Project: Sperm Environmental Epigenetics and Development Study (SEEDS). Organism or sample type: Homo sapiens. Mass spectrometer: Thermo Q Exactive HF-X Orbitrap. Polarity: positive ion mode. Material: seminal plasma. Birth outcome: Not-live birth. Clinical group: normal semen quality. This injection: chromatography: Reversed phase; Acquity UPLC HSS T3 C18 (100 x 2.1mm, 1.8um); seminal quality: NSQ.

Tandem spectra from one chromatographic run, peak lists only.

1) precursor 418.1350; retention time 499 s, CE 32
n,m/z,intensidade
1,418.1351,1000
2,160.0345,560
3,321.0849,46
4,70.0649,24
5,390.1371,24
6,293.0855,22
7,91.0541,17
8,302.7925,16
9,160.0602,15
10,241.0981,14
11,94.0083,12

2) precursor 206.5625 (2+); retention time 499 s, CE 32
n,m/z,intensidade
1,191.9717,1000
2,177.9564,865
3,145.9667,719
4,127.9561,442
5,159.9459,393
6,163.9773,315
7,144.9588,143
8,141.9352,139
9,192.9681,137
10,116.0526,135
11,178.9585,119
12,173.9612,118
13,83.9298,103
14,146.9682,99
15,102.9484,98
16,84.9595,82
17,146.9969,72
18,174.9905,64
19,119.9514,60
20,128.9568,55
21,165.0083,49
22,67.9352,47

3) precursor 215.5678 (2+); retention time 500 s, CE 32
n,m/z,intensidade
1,84.0446,1000
2,182.9411,935
3,99.0810,765
4,168.9265,673
5,182.9024,652
6,200.9512,603
7,186.9345,562
8,188.0221,546
9,84.9591,538
10,173.1335,412
11,84.0811,410
12,184.9148,399
13,185.9026,393
14,187.0253,307
15,203.9177,306
16,201.0427,287
17,128.0355,284
18,183.9099,247
19,173.0988,240
20,141.1378,233
21,302.8359,233
22,130.4527,230

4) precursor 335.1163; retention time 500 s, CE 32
n,m/z,intensidade
1,335.1209,1000
2,317.1064,407
3,291.1324,74
4,56.9650,41
5,317.2016,34
6,273.1176,34
7,275.0977,31
8,299.1996,29
9,263.0969,26
10,299.0948,23
11,115.0070,18
12,163.1168,15

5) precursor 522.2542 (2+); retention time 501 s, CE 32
n,m/z,intensidade
1,760.3838,1000
2,661.3160,797
3,256.1286,652
4,532.2726,501
5,212.1395,415
6,284.1237,379
7,240.1353,293
8,761.3847,269
9,239.1023,227
10,201.1238,219
11,662.3167,192
12,229.1181,170
13,433.2039,167
14,211.1076,166
15,157.0607,154
16,183.1134,135
17,87.0552,122
18,310.1761,121
19,239.1514,118
20,251.1395,116
21,533.2782,113
22,416.1795,113

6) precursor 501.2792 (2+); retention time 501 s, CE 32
n,m/z,intensidade
1,72.0809,1000
2,86.0965,357
3,189.1240,166
4,212.1398,128
5,185.1640,120
6,700.3498,105
7,761.3776,95
8,813.4265,95
9,90.0550,91
10,101.0705,90
11,213.1584,89
12,231.0976,85
13,102.0543,79
14,84.0452,58
15,259.0943,53
16,240.1326,51
17,760.3727,50
18,457.2692,48
19,360.1411,46
20,241.0822,45
21,795.4218,45
22,662.3020,42

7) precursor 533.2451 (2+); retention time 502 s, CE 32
n,m/z,intensidade
1,511.2505,1000
2,511.7500,406
3,86.0965,323
4,533.2468,304
5,446.7297,120
6,110.0715,88
7,212.1404,75
8,84.0446,61
9,120.0811,61
10,685.3203,56
11,447.2321,48
12,620.8028,46
13,240.1344,46
14,621.3099,44
15,489.7281,43
16,685.8280,36
17,102.0548,36
18,999.5046,35
19,490.2345,30
20,382.2090,25
21,195.0879,25
22,113.0714,23

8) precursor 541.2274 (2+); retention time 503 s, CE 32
n,m/z,intensidade
1,519.2329,1000
2,360.1728,727
3,381.1841,465
4,519.7360,383
5,338.6506,213
6,360.6713,208
7,454.7069,190
8,381.6850,147
9,510.2232,126
10,390.1891,124
11,510.7181,104
12,445.7014,100
13,330.1418,87
14,359.6591,84
15,351.1622,76
16,185.1013,76
17,112.0863,66
18,86.0963,64
19,497.7120,61
20,377.1578,57
21,446.1958,57
22,239.6012,55

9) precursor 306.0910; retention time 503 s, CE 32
n,m/z,intensidade
1,85.0286,1000
2,219.8701,959
3,55.9346,948
4,221.8852,818
5,165.9709,514
6,247.0974,496
7,292.9269,496
8,72.9375,435
9,71.9297,415
10,246.8979,393
11,223.0935,388

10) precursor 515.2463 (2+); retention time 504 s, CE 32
n,m/z,intensidade
1,72.0808,1000
2,532.2738,746
3,746.3684,625
4,647.3000,574
5,256.1284,459
6,284.1237,277
7,212.1402,240
8,747.3712,175
9,239.1024,173
10,240.1342,167
11,239.1515,142
12,187.1085,136
13,463.2186,134
14,648.3035,119
15,152.0705,115
16,399.1988,115
17,533.2814,112
18,433.2039,109
19,87.0550,102
20,157.0610,98
21,251.1380,95
22,310.1756,92

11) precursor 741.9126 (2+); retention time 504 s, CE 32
n,m/z,intensidade
1,741.9155,1000
2,129.1023,448
3,240.1342,116
4,147.0765,102
5,595.3448,93
6,130.0499,60
7,197.1287,52
8,694.4150,52
9,577.3340,51
10,260.1605,49
11,216.0976,48
12,186.1241,47
13,660.3686,47
14,789.4142,40
15,888.4789,36
16,823.4595,31
17,668.8782,28
18,258.1445,26
19,195.1135,26
20,654.8772,23
21,733.3984,23
22,643.3416,23

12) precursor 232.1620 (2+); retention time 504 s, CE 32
n,m/z,intensidade
1,214.1516,1000
2,223.1562,348
3,84.0809,343
4,193.1276,219
5,214.6527,205
6,183.9127,202
7,174.1227,140
8,403.2964,112
9,335.2346,110
10,200.1546,102
11,93.0702,99
12,167.1130,87
13,121.0846,81
14,143.0711,78
15,192.1565,77
16,209.1599,77
17,85.0285,77
18,201.0446,77
19,191.1500,74
20,223.6574,68
21,199.9432,65
22,217.9530,64

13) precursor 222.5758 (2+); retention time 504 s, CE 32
n,m/z,intensidade
1,225.0430,1000
2,84.0444,125
3,227.0219,93
4,207.0318,84
5,214.1515,54
6,215.5681,43
7,209.0113,28
8,128.0363,27
9,172.0287,27
10,191.1037,24
11,206.5625,22

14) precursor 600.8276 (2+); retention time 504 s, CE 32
n,m/z,intensidade
1,578.8331,1000
2,579.3336,490
3,129.1025,480
4,86.0965,292
5,84.0809,215
6,241.1554,179
7,269.1487,150
8,186.1239,133
9,110.0723,127
10,128.0709,111
11,234.1086,95
12,647.3372,89
13,112.1124,88
14,147.0765,86
15,419.2254,78
16,510.3238,77
17,130.0507,73
18,120.0814,73
19,548.2750,72
20,155.1181,71
21,760.4227,68
22,201.1238,65

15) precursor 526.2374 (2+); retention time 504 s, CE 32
n,m/z,intensidade
1,504.2421,1000
2,504.7427,405
3,526.2385,273
4,439.7231,113
5,532.2705,76
6,212.1413,53
7,476.2096,50
8,84.0446,40
9,482.7278,38
10,239.1513,38
11,240.1374,35
12,84.0807,33
13,440.2246,32
14,86.0963,29
15,404.2217,28
16,140.0689,27
17,985.4983,27
18,504.0674,26
19,751.3254,23
20,112.1119,22
21,746.3544,22
22,509.5561,20

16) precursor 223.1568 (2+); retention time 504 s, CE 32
n,m/z,intensidade
1,225.0430,1000
2,227.0217,105
3,84.0445,104
4,207.0321,80
5,214.1514,56
6,215.5686,36
7,209.0119,30
8,128.0365,27
9,191.1045,26
10,226.0434,26
11,172.0291,22
12,206.5630,20

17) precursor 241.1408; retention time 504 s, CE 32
n,m/z,intensidade
1,209.1146,1000
2,183.9125,577
3,177.0894,404
4,229.0006,303
5,227.0185,236
6,227.9390,175
7,201.9238,157
8,105.0342,140
9,229.9218,69
10,185.9286,58
11,196.9240,58
12,84.9600,54
13,183.1173,47
14,192.9811,47
15,211.0297,47
16,223.1553,45
17,219.9331,41
18,107.8962,41

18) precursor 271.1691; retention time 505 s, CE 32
n,m/z,intensidade
1,256.9075,1000
2,152.0568,792
3,253.1570,783
4,143.0857,702
5,200.9164,687
6,225.1651,632
7,228.9128,590
8,183.1178,589
9,169.1012,584
10,116.0716,548
11,257.9049,535
12,211.1490,533
13,84.9594,446
14,257.0387,390
15,171.1170,389
16,145.1010,377
17,117.0717,368
18,131.0857,365
19,119.0853,346
20,128.0307,310
21,93.0697,300
22,141.0683,288

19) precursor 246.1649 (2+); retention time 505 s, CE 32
n,m/z,intensidade
1,237.1600,1000
2,183.9124,497
3,228.1546,429
4,208.1382,239
5,237.6611,229
6,223.1630,226
7,214.1572,225
8,217.9539,216
9,114.1025,215
10,199.9442,205
11,215.1646,191
12,213.9593,184
13,70.0653,153
14,228.6563,142
15,207.1317,138
16,231.9704,111
17,112.0872,108
18,216.1372,86
19,81.0700,83
20,201.9226,82
21,175.1192,82
22,206.1591,80

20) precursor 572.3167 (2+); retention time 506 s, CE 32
n,m/z,intensidade
1,133.0609,1000
2,232.1299,313
3,86.0965,192
4,185.1649,118
5,87.0553,107
6,813.4509,94
7,231.0965,94
8,912.5149,84
9,215.1013,78
10,101.0713,76
11,360.1409,72
12,700.3599,72
13,213.1602,71
14,84.0446,63
15,212.1026,58
16,259.0941,57
17,102.0556,48
18,199.1450,45
19,473.2239,43
20,554.2932,42
21,203.1036,41
22,242.1517,40

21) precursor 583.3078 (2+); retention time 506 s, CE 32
n,m/z,intensidade
1,185.1653,1000
2,86.0964,822
3,133.0609,614
4,825.3975,466
5,213.1593,433
6,953.4632,416
7,101.0708,337
8,525.2889,333
9,468.2282,329
10,936.4459,267
11,934.4803,194
12,232.1289,193
13,477.2339,192
14,84.0444,188
15,110.0719,174
16,935.4630,170
17,1033.5397,153
18,468.7268,149
19,954.4501,145
20,826.3962,137
21,906.4828,137
22,254.1113,133

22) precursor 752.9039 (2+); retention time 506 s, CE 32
n,m/z,intensidade
1,752.9140,1000
2,129.1024,337
3,110.0713,227
4,910.4705,83
5,240.1371,78
6,682.3621,78
7,744.3961,75
8,147.0779,66
9,120.0819,65
10,136.0771,62
11,811.3925,55
12,595.3534,51
13,747.0357,48
14,197.1309,47
15,694.3805,47
16,743.8841,46
17,129.0682,45
18,933.4495,41
19,812.4120,40
20,1023.5581,40
21,201.1284,39
22,744.8958,38

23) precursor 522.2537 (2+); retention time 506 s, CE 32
n,m/z,intensidade
1,169.1342,1000
2,760.3713,801
3,110.0714,472
4,100.0757,461
5,532.2697,453
6,256.1273,439
7,661.3271,414
8,212.1409,362
9,86.0960,306
10,284.1245,295
11,240.1337,270
12,84.0808,241
13,156.0771,236
14,648.0004,208
15,129.1036,205
16,84.0434,202
17,463.3955,197
18,79.6476,173

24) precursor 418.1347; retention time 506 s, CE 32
n,m/z,intensidade
1,418.1310,1000
2,160.0345,553
3,321.0773,43
4,390.1397,43
5,148.8348,26

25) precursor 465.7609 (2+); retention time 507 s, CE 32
n,m/z,intensidade
1,86.0966,1000
2,118.0868,871
3,72.0811,807
4,448.2797,374
5,133.0594,310
6,110.0718,281
7,420.3004,278
8,126.6909,243
9,325.6763,233
10,277.1573,231
11,231.1648,208

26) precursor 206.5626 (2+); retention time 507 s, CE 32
n,m/z,intensidade
1,191.9719,1000
2,177.9565,820
3,145.9667,746
4,127.9562,448
5,159.9461,358
6,163.9772,273
7,192.9696,136
8,83.9300,130
9,173.9612,115
10,144.9586,113
11,141.9358,108
12,178.9572,106
13,116.0525,100
14,102.9486,93
15,84.9598,87
16,146.9677,84
17,146.9962,75
18,128.9573,74
19,174.9908,59
20,119.9510,59
21,101.9402,48
22,128.9854,46

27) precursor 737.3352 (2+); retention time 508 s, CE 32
n,m/z,intensidade
1,110.0715,1000
2,381.1702,622
3,437.7120,297
4,381.6713,216
5,487.2473,205
6,737.3390,179
7,761.3364,167
8,269.1614,144
9,408.1301,139
10,195.0878,139
11,267.1140,131
12,196.0950,130
13,423.7161,125
14,438.2130,121
15,874.4197,109
16,487.7478,90
17,930.3839,87
18,210.0932,86
19,309.6604,83
20,986.9283,81
21,238.6039,75
22,973.4902,74

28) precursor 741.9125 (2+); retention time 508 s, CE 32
n,m/z,intensidade
1,110.0715,1000
2,381.1702,184
3,129.1026,149
4,195.0867,129
5,437.7111,119
6,702.8049,96
7,381.6725,94
8,487.2414,89
9,761.3176,88
10,736.8243,84
11,720.5652,79
12,738.0769,75
13,269.1587,74
14,201.1238,74
15,736.0706,70
16,702.5508,58
17,720.8216,57
18,392.1581,56
19,737.0801,56
20,703.0370,55
21,309.6554,52
22,249.0979,52

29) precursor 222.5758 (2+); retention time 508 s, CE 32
n,m/z,intensidade
1,225.0430,1000
2,227.0222,101
3,207.0322,75
4,209.0115,27
5,84.0442,25

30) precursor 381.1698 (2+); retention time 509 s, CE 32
n,m/z,intensidade
1,381.1734,1000
2,110.0715,552
3,196.0956,471
4,267.1147,317
5,210.0924,297
6,86.0965,248
7,238.6035,201
8,309.6569,131
9,323.6564,91
10,224.6058,75
11,195.0876,73
12,267.6153,72
13,196.5952,65
14,239.1050,41
15,533.2257,37
16,419.1761,32
17,234.0942,32
18,225.1035,31
19,310.1614,29
20,282.1195,29
21,254.1256,29
22,111.0537,27

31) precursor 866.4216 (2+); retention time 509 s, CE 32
n,m/z,intensidade
1,274.0919,1000
2,227.1387,793
3,126.0550,723
4,186.0763,720
5,138.0548,639
6,204.0865,558
7,864.7634,517
8,144.0660,488
9,811.0798,484
10,369.1756,481
11,121.0285,446
12,892.4735,418
13,255.1347,402
14,132.1018,371
15,197.0456,357
16,824.7848,354
17,879.7682,354
18,1114.0640,349
19,292.1015,338
20,810.7480,337
21,1114.5914,336
22,167.0352,334

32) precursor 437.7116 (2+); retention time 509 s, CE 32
n,m/z,intensidade
1,381.1702,1000
2,86.0966,755
3,110.0715,520
4,381.6710,283
5,196.0963,272
6,267.1137,260
7,210.0932,207
8,238.6039,141
9,309.6600,137
10,761.3310,120
11,195.0867,117
12,437.7137,92
13,423.7141,73
14,323.6573,65
15,225.0994,62
16,424.2132,61
17,224.6067,58
18,355.1871,56
19,234.0993,53
20,533.2264,48
21,264.1096,48
22,419.1706,46

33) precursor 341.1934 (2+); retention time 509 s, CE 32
n,m/z,intensidade
1,63.3489,1000
2,55.8079,786
3,147.6051,751
4,126.0678,750

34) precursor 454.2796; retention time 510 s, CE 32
n,m/z,intensidade
1,454.2860,1000
2,338.1971,201
3,81.0702,100
4,208.8844,97
5,308.9350,80
6,315.1982,78
7,422.2552,75
8,294.1705,73
9,410.2532,70
10,325.8133,58
11,302.8138,57
12,190.8760,56
13,72.9376,56
14,237.9344,50
15,308.8050,44

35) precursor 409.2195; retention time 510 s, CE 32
n,m/z,intensidade
1,409.2200,1000
2,391.2090,48

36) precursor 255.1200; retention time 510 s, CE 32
n,m/z,intensidade
1,255.1205,1000
2,240.9379,152
3,241.0382,140
4,227.0233,99
5,84.9589,98
6,223.0607,76
7,196.9215,69
8,225.0436,67
9,189.0421,39
10,241.9465,37
11,214.9253,36
12,180.8187,35

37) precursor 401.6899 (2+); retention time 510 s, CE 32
n,m/z,intensidade
1,188.0711,1000
2,159.0907,603
3,86.0967,449
4,205.0971,423
5,84.0444,339
6,70.0651,338
7,154.0505,297
8,474.2780,294
9,755.6318,268
10,130.0654,267
11,102.0543,255
12,85.8411,227

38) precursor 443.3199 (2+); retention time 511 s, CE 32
n,m/z,intensidade
1,434.3138,1000
2,112.1120,490
3,434.8136,413
4,425.3073,351
5,84.0808,299
6,425.8097,253
7,416.7994,163
8,416.3033,150
9,129.1396,116
10,407.7929,105
11,407.2980,104
12,425.1463,90
13,398.7890,88
14,81.0700,82
15,98.0965,63
16,86.0968,58
17,417.2973,51
18,389.7775,50
19,408.2911,47
20,678.4315,45
21,203.2230,44
22,399.2840,43

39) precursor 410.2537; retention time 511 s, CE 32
n,m/z,intensidade
1,392.2303,1000
2,378.2663,705
3,346.2352,331
4,302.7977,269
5,280.1520,237
6,234.1482,233
7,312.3054,149

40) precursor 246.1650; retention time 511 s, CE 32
n,m/z,intensidade
1,183.9124,1000
2,217.9543,435
3,213.9588,279
4,199.9437,271
5,201.9225,259
6,231.9693,206
7,185.9294,140
8,203.9387,132
9,168.9254,98
10,55.9347,58
11,85.0284,47
12,167.9178,47
13,237.1620,40
14,165.9015,37
15,219.9338,34
16,186.9342,32
17,184.9147,28
18,70.0652,27
19,227.9751,24
20,204.9387,22

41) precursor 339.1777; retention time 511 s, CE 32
n,m/z,intensidade
1,62.5042,1000
2,122.3646,955
3,153.3978,955

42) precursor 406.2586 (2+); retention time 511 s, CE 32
n,m/z,intensidade
1,201.5268,1000
2,176.5494,858
3,245.9602,826
4,70.1757,795

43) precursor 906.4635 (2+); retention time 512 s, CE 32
n,m/z,intensidade
1,666.3212,1000
2,233.1648,684
3,906.4534,532
4,503.2560,471
5,129.1023,466
6,765.3895,448
7,389.2120,370
8,261.1601,335
9,136.0757,331
10,243.1457,275
11,226.1191,267
12,244.0921,257
13,667.3208,251
14,878.4739,233
15,897.9454,225
16,245.0766,223
17,649.2963,203
18,358.1618,199
19,1146.6104,191
20,898.4370,172
21,147.0763,171
22,227.0662,164

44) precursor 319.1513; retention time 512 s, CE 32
n,m/z,intensidade
1,319.1515,1000
2,220.8838,52
3,218.8682,48
4,202.8738,28
5,301.1411,26
6,219.8721,15
7,304.9415,12
8,215.9184,9
9,302.8274,9
10,265.2600,8
11,201.8660,8
12,143.0901,8

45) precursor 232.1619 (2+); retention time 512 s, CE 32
n,m/z,intensidade
1,214.1514,1000
2,183.9123,695
3,201.0466,414
4,84.0809,412
5,143.0706,406
6,85.0287,351
7,217.9525,307
8,219.0273,274
9,174.1255,231
10,223.1571,223
11,214.6522,213
12,199.9431,194
13,173.0486,164
14,205.0109,151
15,201.9218,150
16,213.9576,150
17,167.1115,145
18,84.9596,133
19,193.1269,123
20,173.0801,110
21,203.9371,101
22,185.9278,86

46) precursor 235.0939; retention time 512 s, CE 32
n,m/z,intensidade
1,235.0927,1000
2,165.1266,92
3,95.0483,85
4,220.9871,57
5,84.9592,56
6,81.0694,55
7,97.0648,54
8,189.0445,53
9,67.0540,47
10,175.1502,47
11,133.1002,46
12,207.0538,44
13,147.1141,41
14,95.0849,41
15,119.0848,40
16,109.0640,38
17,69.0698,37
18,105.0696,33
19,202.9775,28
20,165.8908,25

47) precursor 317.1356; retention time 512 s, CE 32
n,m/z,intensidade
1,317.1373,1000
2,299.2032,186
3,201.0447,62
4,281.1893,59

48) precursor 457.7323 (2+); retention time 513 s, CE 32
n,m/z,intensidade
1,72.0809,1000
2,631.3420,635
3,532.2729,525
4,256.1285,390
5,403.2298,390
6,632.3453,188
7,212.1405,159
8,239.1034,150
9,284.1243,145
10,405.7052,143
11,287.1346,139
12,251.1397,131
13,201.1235,130
14,274.1879,121
15,229.1190,120
16,152.0710,119
17,157.0612,114
18,240.1366,113
19,70.0653,102
20,183.1144,102
21,211.1075,98
22,88.0392,98

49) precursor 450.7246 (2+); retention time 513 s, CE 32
n,m/z,intensidade
1,72.0809,1000
2,403.2301,708
3,617.3273,478
4,518.2584,457
5,334.2012,353
6,256.1273,298
7,274.1877,256
8,398.6960,214
9,432.2765,182
10,239.1020,161
11,287.1342,145
12,187.1089,137
13,152.0719,124
14,140.0357,120
15,251.1396,120
16,284.1236,118
17,88.0399,117
18,239.1514,108
19,212.1407,101
20,399.1983,92
21,81.0698,89
22,310.1778,87

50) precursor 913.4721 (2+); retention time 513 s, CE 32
n,m/z,intensidade
1,666.3218,1000
2,233.1651,690
3,503.2548,512
4,913.4593,484
5,765.3871,483
6,129.1024,470
7,136.0758,356
8,261.1703,351
9,389.2102,340
10,870.4746,324
11,243.1458,289
12,904.9476,287
13,244.0919,286
14,667.3213,276
15,878.4761,261
16,245.0773,240
17,226.1221,236
18,1160.6273,218
19,185.0911,214
20,649.2943,203
21,147.0765,202
22,358.1608,192

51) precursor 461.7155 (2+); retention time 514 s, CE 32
n,m/z,intensidade
1,439.7189,1000
2,416.2798,464
3,440.2202,414
4,461.7121,301
5,443.2190,140
6,375.1995,133
7,84.0812,116
8,72.0810,103
9,476.2054,97
10,332.2253,93
11,619.3245,84
12,444.2408,79
13,302.7797,74
14,128.1324,72
15,82.9717,69
16,114.1572,68

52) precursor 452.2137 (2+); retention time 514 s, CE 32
n,m/z,intensidade
1,336.2209,1000
2,372.1431,750
3,290.2142,636
4,205.0510,436
5,442.8297,360
6,72.0811,341
7,302.7847,283
8,81.0704,279
9,434.2910,263
10,112.1129,228
11,177.0533,166
12,443.3317,161
13,404.2446,147
14,336.3005,145
15,86.0969,139
16,618.3358,134
17,99.0809,125
18,108.6643,119
19,81.0079,111

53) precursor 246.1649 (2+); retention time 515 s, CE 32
n,m/z,intensidade
1,183.9123,1000
2,217.9540,503
3,213.9593,340
4,199.9433,300
5,201.9228,279
6,231.9710,278
7,203.9386,170
8,237.1619,134
9,185.9279,127
10,228.1563,87
11,168.9259,76
12,167.9179,55
13,219.9332,51
14,237.6607,47
15,184.9159,45
16,208.1404,41
17,223.1607,39
18,207.1348,36
19,186.9356,32
20,70.0655,32
21,55.9350,31
22,165.9012,30

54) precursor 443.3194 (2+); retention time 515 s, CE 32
n,m/z,intensidade
1,434.3112,1000
2,434.8181,428
3,112.1119,407
4,84.0805,361
5,425.3059,340
6,416.2978,157
7,129.1387,153
8,129.1025,120
9,425.8079,120
10,81.0695,111
11,232.2707,111
12,123.4323,104
13,101.1152,104
14,86.0970,85
15,205.3403,84

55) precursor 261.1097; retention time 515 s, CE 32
n,m/z,intensidade
1,261.1097,1000
2,84.9595,17
3,201.0435,11
4,247.0181,11
5,219.0162,10
6,153.0233,10
7,135.0107,9
8,203.9351,9

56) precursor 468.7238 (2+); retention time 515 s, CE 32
n,m/z,intensidade
1,446.7282,1000
2,447.2299,345
3,468.7260,242
4,382.2071,237
5,212.1380,87
6,352.2086,76
7,240.1347,71
8,72.0806,65
9,280.9399,47
10,382.7096,46
11,190.8724,40
12,450.2714,40
13,419.8534,36
14,208.8865,33
15,462.2322,29
16,72.9354,26
17,446.8729,26

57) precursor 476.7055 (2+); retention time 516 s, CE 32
n,m/z,intensidade
1,454.7128,1000
2,360.1724,660
3,476.7024,620
4,381.1858,370
5,390.1920,331
6,455.2104,210
7,360.6634,189
8,70.0650,184
9,446.2059,173
10,338.6529,170
11,381.6797,139
12,200.9924,123
13,592.6207,116
14,110.0719,108
15,69.0721,105
16,143.7428,104
17,172.4765,102

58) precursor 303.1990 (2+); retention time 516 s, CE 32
n,m/z,intensidade
1,280.1959,1000
2,303.2032,831
3,257.1951,678
4,288.9292,295
5,280.6973,172
6,257.6971,153
7,270.9155,146
8,274.8521,144
9,256.8430,109
10,583.5241,105
11,110.0716,102
12,443.0085,102
13,243.2839,98

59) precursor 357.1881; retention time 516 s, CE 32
n,m/z,intensidade
1,357.1920,1000
2,89.8707,29
3,86.0955,28

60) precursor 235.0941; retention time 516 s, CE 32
n,m/z,intensidade
1,235.0915,1000
2,84.9595,166
3,220.9063,144
4,189.0442,136
5,207.0564,118
6,220.9834,88
7,192.9994,82
